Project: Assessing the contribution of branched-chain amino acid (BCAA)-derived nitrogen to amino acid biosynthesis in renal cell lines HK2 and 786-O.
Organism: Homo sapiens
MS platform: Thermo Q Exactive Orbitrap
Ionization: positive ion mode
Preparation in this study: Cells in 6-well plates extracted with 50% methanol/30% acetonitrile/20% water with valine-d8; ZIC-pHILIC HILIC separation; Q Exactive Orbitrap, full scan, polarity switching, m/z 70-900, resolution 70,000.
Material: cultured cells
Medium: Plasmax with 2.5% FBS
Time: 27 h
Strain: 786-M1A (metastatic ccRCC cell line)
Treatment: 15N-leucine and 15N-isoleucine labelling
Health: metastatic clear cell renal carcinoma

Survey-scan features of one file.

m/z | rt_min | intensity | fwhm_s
101.107 | 11.88 | 1.8e5 | 174
234.917 | 11.90 | 3.0e5 | 16
136.949 | 11.90 | 1.1e5 | 11
88.050 | 11.90 | 1.0e5 | 32
310.206 | 11.90 | 1.0e5 | 25
232.139 | 11.92 | 5.3e5 | 13
104.117 | 11.92 | 3.0e5 | 10
105.104 | 11.92 | 2.1e5 | 13
104.098 | 11.92 | 1.7e5 | 8
104.135 | 11.92 | 1.5e5 | 11
182.084 | 11.92 | 1.0e5 | 13
176.989 | 11.92 | 8.7e4 | 124
245.185 | 11.92 | 8.3e4 | 16
98.984 | 11.94 | 7.4e5 | 5
335.072 | 11.94 | 4.0e5 | 11
105.113 | 11.94 | 1.7e5 | 13
247.047 | 11.94 | 1.0e5 | 10
309.202 | 11.96 | 6.1e5 | 25
200.974 | 11.96 | 2.8e5 | 8
316.187 | 11.96 | 1.7e5 | 24
240.966 | 11.96 | 1.6e5 | 6
104.077 | 11.96 | 1.1e5 | 19
247.226 | 11.96 | 9.0e4 | 135
340.913 | 11.96 | 8.4e4 | 5
154.058 | 11.96 | 8.2e4 | 29
189.073 | 11.96 | 8.1e4 | 33
178.992 | 11.98 | 3.3e5 | 9
104.095 | 11.98 | 2.2e5 | 8
306.938 | 11.98 | 1.2e5 | 6
279.685 | 12.01 | 4.5e5 | 15
158.096 | 12.01 | 1.4e5 | 129
298.950 | 12.01 | 1.2e5 | 4
140.021 | 12.01 | 9.7e4 | 24
290.145 | 12.03 | 2.1e5 | 6
302.146 | 12.03 | 1.2e5 | 29
277.094 | 12.03 | 1.1e5 | 14
304.211 | 12.03 | 8.8e4 | 58
263.123 | 12.05 | 5.5e5 | 6
132.114 | 12.05 | 2.7e5 | 13
164.929 | 12.05 | 2.4e5 | 8
